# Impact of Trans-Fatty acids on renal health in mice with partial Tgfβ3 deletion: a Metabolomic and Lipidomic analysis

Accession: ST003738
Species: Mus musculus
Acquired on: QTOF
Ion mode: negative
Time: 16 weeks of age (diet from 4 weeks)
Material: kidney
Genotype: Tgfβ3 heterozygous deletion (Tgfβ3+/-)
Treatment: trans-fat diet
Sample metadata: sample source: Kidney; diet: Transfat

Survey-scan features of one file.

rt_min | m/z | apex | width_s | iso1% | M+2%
12.68 | 819.515 | 8.5e3 | 38 | - | -
12.68 | 807.504 | 5.2e3 | 28 | 56 | 17
12.73 | 820.519 | 4.3e3 | 37 | - | -
12.76 | 760.492 | 6.5e3 | 24 | 51 | -
12.78 | 383.983 | 1.9e4 | 251 | 30 | -
12.78 | 737.497 | 6.5e3 | 28 | - | -
12.78 | 309.963 | 6.3e3 | 259 | - | -
12.83 | 712.492 | 5.2e3 | 35 | 50 | 16
12.85 | 736.492 | 1.4e4 | 28 | - | -
12.91 | 771.518 | 1.6e4 | 38 | 48 | -
12.93 | 795.518 | 6.4e3 | 33 | 54 | -
12.95 | 848.544 | 1.1e4 | 30 | 50 | -
12.95 | 750.529 | 1.0e4 | 31 | 47 | 15
13.05 | 881.518 | 1.2e4 | 17 | 50 | -
13.13 | 833.519 | 1.7e4 | 23 | 48 | 15
13.13 | 824.544 | 1.6e4 | 27 | - | -
13.20 | 857.519 | 6.6e4 | 16 | 44 | 13
13.20 | 825.547 | 8.0e3 | 29 | - | -
13.20 | 925.505 | 4.5e3 | 16 | - | -
13.21 | 841.524 | 5.7e3 | 22 | 53 | -
13.21 | 898.559 | 3.9e3 | 17 | 52 | -
13.25 | 800.545 | 3.3e4 | 31 | 47 | -
13.25 | 786.508 | 2.1e4 | 22 | - | -
13.31 | 787.511 | 9.8e3 | 22 | - | -
13.33 | 750.583 | 1.0e4 | 18 | 26 | -
13.33 | 808.549 | 9.3e3 | 24 | 52 | -
13.35 | 874.560 | 2.1e4 | 25 | - | -
13.36 | 773.581 | 1.6e4 | 21 | 47 | 13
13.36 | 719.486 | 6.6e3 | 33 | - | -
13.38 | 688.492 | 5.2e3 | 25 | 41 | -
13.40 | 875.563 | 1.1e4 | 25 | 38 | -
13.43 | 582.512 | 2.1e5 | 12 | 34 | 7
13.43 | 681.427 | 2.7e4 | 13 | 45 | 10
13.43 | 671.398 | 1.3e4 | 13 | 41 | 40
13.43 | 536.505 | 9.8e3 | 13 | 42 | 12
13.43 | 599.501 | 9.6e3 | 13 | 41 | 11
13.43 | 650.498 | 7.9e3 | 13 | 46 | -
13.43 | 652.476 | 4.2e3 | 12 | 43 | -
13.45 | 572.482 | 1.3e4 | 12 | 37 | 34
13.46 | 664.448 | 8.0e3 | 13 | 42 | 74
13.58 | 761.569 | 4.1e3 | 24 | - | -
13.61 | 844.532 | 1.2e4 | 22 | 51 | 15
13.63 | 776.547 | 1.8e5 | 21 | 40 | 10
13.68 | 902.113 | 4.5e3 | 119 | - | -
13.70 | 809.520 | 1.5e4 | 16 | 43 | 14
13.70 | 760.549 | 6.7e3 | 20 | - | -
13.71 | 762.509 | 1.3e5 | 12 | 43 | 12
13.71 | 830.495 | 1.0e4 | 14 | 53 | 20
13.71 | 744.497 | 7.5e3 | 16 | - | -
13.75 | 918.547 | 1.8e4 | 14 | 50 | -
13.75 | 745.502 | 1.3e4 | 36 | - | -
13.76 | 850.563 | 3.0e5 | 15 | 48 | -
13.76 | 986.533 | 4.9e3 | 16 | 56 | 18
13.76 | 821.533 | 4.5e3 | 36 | - | -
13.80 | 714.509 | 5.9e4 | 16 | 42 | 13
13.81 | 980.937 | 4.6e3 | 419 | - | -
13.83 | 859.534 | 1.4e4 | 25 | 53 | 17
13.83 | 720.495 | 5.1e3 | 32 | - | -
13.85 | 835.560 | 1.6e4 | 52 | - | -
13.88 | 738.510 | 4.4e5 | 15 | 42 | 9
13.88 | 804.567 | 4.7e4 | 31 | 19 | 5
13.88 | 806.495 | 2.5e4 | 21 | 49 | 12
13.88 | 874.483 | 7.3e3 | 20 | 56 | -
13.88 | 884.436 | 4.3e3 | 18 | 44 | 31
13.88 | 883.430 | 3.9e3 | 16 | - | -
13.91 | 1044.932 | 1.4e4 | 396 | 27 | -
13.93 | 834.565 | 3.4e4 | 35 | - | -
13.95 | 802.563 | 4.6e5 | 32 | 43 | -
13.98 | 826.563 | 4.5e5 | 26 | 44 | -
13.98 | 883.535 | 6.6e4 | 23 | 51 | 17
13.98 | 895.550 | 1.1e4 | 28 | - | -
13.98 | 938.534 | 5.7e3 | 34 | - | -
14.01 | 736.549 | 3.9e3 | 31 | 48 | -
14.03 | 894.547 | 2.2e4 | 27 | - | -
14.03 | 962.534 | 5.1e3 | 29 | - | -
14.06 | 149.008 | 7.5e3 | 403 | - | -
14.06 | 584.526 | 4.3e3 | 14 | 43 | -
14.10 | 192.993 | 5.6e3 | 133 | - | -
14.11 | 870.548 | 2.2e4 | 33 | 54 | 18
14.13 | 773.533 | 1.1e4 | 25 | 51 | 16
14.13 | 822.561 | 5.0e3 | 19 | - | -
14.16 | 608.526 | 4.7e3 | 17 | 47 | -
14.18 | 770.513 | 3.4e4 | 19 | 54 | -
14.21 | 810.565 | 1.4e4 | 21 | 50 | -
14.21 | 867.539 | 4.0e3 | 20 | - | -
14.26 | 788.525 | 1.8e5 | 12 | 44 | 11
14.26 | 856.511 | 1.1e4 | 13 | 64 | -
14.26 | 786.565 | 5.9e3 | 24 | - | -
14.28 | 876.576 | 3.5e4 | 26 | 49 | -
14.30 | 775.597 | 2.9e4 | 13 | 48 | 13
14.30 | 860.578 | 8.4e3 | 27 | 52 | 20
14.31 | 844.542 | 7.9e3 | 21 | 34 | -
14.31 | 690.507 | 6.3e3 | 13 | 44 | -
14.33 | 672.497 | 3.9e3 | 26 | - | -
14.36 | 843.540 | 1.5e4 | 19 | - | -
14.38 | 740.525 | 1.4e5 | 21 | 41 | 11
14.41 | 718.538 | 7.8e3 | 41 | 43 | 12
14.43 | 778.563 | 4.6e5 | 26 | 42 | 9
14.43 | 846.548 | 2.1e4 | 31 | 46 | 14
14.43 | 721.502 | 1.0e4 | 34 | - | -
14.45 | 914.533 | 4.7e3 | 34 | 53 | -
14.46 | 782.497 | 1.5e4 | 40 | 50 | -
14.53 | 764.527 | 7.8e5 | 25 | 49 | 11
14.53 | 910.451 | 7.5e3 | 25 | 44 | 26
14.53 | 909.446 | 6.9e3 | 26 | - | -
14.53 | 894.480 | 3.9e3 | 27 | 75 | -
14.55 | 832.511 | 4.5e4 | 26 | 47 | -
14.56 | 900.498 | 1.1e4 | 27 | 51 | -
14.61 | 829.580 | 8.9e4 | 28 | 25 | -
14.66 | 828.577 | 2.0e5 | 29 | - | -
14.70 | 896.562 | 1.1e4 | 29 | 51 | -
14.71 | 746.514 | 1.3e5 | 14 | - | -
14.71 | 790.537 | 1.8e4 | 14 | 44 | -
14.71 | 814.500 | 9.2e3 | 14 | 52 | -
14.73 | 762.565 | 3.3e4 | 26 | 44 | -
14.73 | 831.581 | 5.1e3 | 31 | - | -
14.75 | 852.578 | 2.1e5 | 30 | 48 | -
14.76 | 920.562 | 1.2e4 | 29 | 52 | 19
14.76 | 752.524 | 7.4e3 | 14 | 47 | 18
14.85 | 791.519 | 5.4e3 | 13 | - | -
14.88 | 722.514 | 1.8e5 | 13 | 40 | -
14.90 | 810.559 | 1.4e4 | 20 | 46 | -
14.93 | 747.518 | 6.9e4 | 37 | - | -
14.93 | 716.523 | 2.8e4 | 17 | 40 | -
14.93 | 904.568 | 1.8e4 | 26 | 51 | -
14.93 | 909.549 | 1.4e4 | 18 | 58 | 19
14.95 | 836.583 | 3.5e5 | 23 | 48 | -
14.95 | 698.513 | 2.2e4 | 26 | 42 | 18
14.96 | 808.513 | 4.9e4 | 31 | 47 | -
14.96 | 869.555 | 1.4e4 | 29 | 54 | -
14.96 | 807.587 | 9.0e3 | 34 | - | -
14.96 | 784.511 | 7.6e3 | 33 | 49 | 15
14.98 | 972.554 | 4.3e3 | 30 | - | -
15.01 | 239.060 | 1.1e4 | 440 | - | -
15.03 | 804.578 | 4.0e5 | 28 | 43 | 11
15.05 | 861.551 | 2.5e4 | 20 | 50 | 16
15.05 | 940.549 | 5.2e3 | 31 | 50 | -
15.06 | 872.563 | 2.2e4 | 30 | 45 | 16
15.06 | 801.612 | 7.8e3 | 22 | 53 | -
15.10 | 885.552 | 3.9e5 | 19 | 47 | 12
15.10 | 880.600 | 1.2e4 | 37 | 57 | 17
15.10 | 91.022 | 6.5e3 | 313 | - | -
15.11 | 953.536 | 1.2e4 | 21 | 53 | 20
15.13 | 923.629 | 5.4e3 | 13 | 58 | 20
15.20 | 812.581 | 7.0e4 | 24 | - | -
15.25 | 813.584 | 3.3e4 | 26 | - | -
15.25 | 610.541 | 7.8e3 | 13 | 45 | -
15.28 | 788.581 | 4.0e4 | 32 | 45 | -
15.28 | 840.516 | 1.6e4 | 22 | 53 | 17
15.30 | 772.530 | 2.4e5 | 21 | 45 | 11
15.31 | 860.580 | 1.3e4 | 22 | - | -
15.33 | 908.504 | 5.4e3 | 24 | - | -
15.41 | 858.526 | 7.5e3 | 20 | 58 | -
15.43 | 790.540 | 9.2e4 | 20 | 46 | -
15.45 | 724.528 | 2.4e4 | 18 | 45 | 16
15.45 | 225.026 | 5.5e3 | 315 | - | -
15.46 | 748.530 | 2.2e5 | 20 | 43 | 11
15.46 | 862.597 | 7.6e4 | 14 | 49 | -
15.46 | 816.516 | 1.6e4 | 17 | 50 | -
15.46 | 930.581 | 5.4e3 | 15 | 59 | 17
15.46 | 884.504 | 4.7e3 | 17 | - | -
15.48 | 878.591 | 4.3e4 | 15 | 52 | -
15.50 | 760.517 | 5.2e3 | 22 | 47 | -
15.51 | 742.540 | 1.1e5 | 14 | 42 | 11
15.55 | 224.029 | 8.2e3 | 355 | - | -
15.58 | 830.947 | 5.8e3 | 787 | - | -
15.60 | 896.497 | 4.9e3 | 23 | 75 | 35
15.61 | 766.542 | 1.1e6 | 18 | 46 | 11
15.61 | 866.464 | 4.2e3 | 16 | 58 | 26
15.63 | 912.467 | 9.4e3 | 23 | 41 | 26
15.65 | 834.528 | 7.2e4 | 24 | 45 | 13
15.65 | 911.461 | 9.1e3 | 21 | - | -
15.66 | 902.513 | 1.2e4 | 27 | 53 | 19
15.66 | 770.561 | 4.2e3 | 54 | 30 | -
15.70 | 765.584 | 1.8e4 | 41 | - | -
15.75 | 764.581 | 4.3e4 | 40 | - | -
15.76 | 808.606 | 2.0e4 | 44 | 49 | -
15.78 | 830.593 | 1.7e5 | 38 | 46 | 13
15.78 | 898.578 | 1.1e4 | 44 | 52 | 20
15.78 | 922.578 | 1.1e4 | 32 | - | -
15.80 | 854.593 | 1.7e5 | 28 | 47 | -
15.80 | 223.028 | 3.9e4 | 477 | - | -
15.80 | 814.592 | 9.4e3 | 75 | 53 | 18
15.83 | 761.578 | 6.0e3 | 13 | - | -
15.86 | 887.565 | 4.9e4 | 23 | 47 | 15
15.86 | 923.581 | 5.9e3 | 32 | - | -
15.91 | 636.557 | 6.8e3 | 13 | 46 | 9
15.96 | 700.529 | 4.6e4 | 20 | 43 | -
15.96 | 813.538 | 4.2e3 | 32 | - | -
16.00 | 810.531 | 1.7e5 | 40 | 44 | 11
16.03 | 900.499 | 4.3e3 | 52 | - | -
16.05 | 838.598 | 1.4e5 | 25 | 46 | 12
16.05 | 786.529 | 1.8e4 | 46 | 48 | 14
16.06 | 860.590 | 1.3e4 | 19 | 50 | -
16.06 | 906.583 | 1.0e4 | 27 | 53 | -
16.06 | 702.540 | 8.4e3 | 25 | - | -
16.08 | 832.510 | 1.3e4 | 45 | 48 | -
16.08 | 862.658 | 6.1e3 | 11 | 55 | -
16.10 | 816.655 | 7.2e3 | 11 | 47 | 14
16.15 | 911.561 | 7.0e3 | 25 | 60 | -
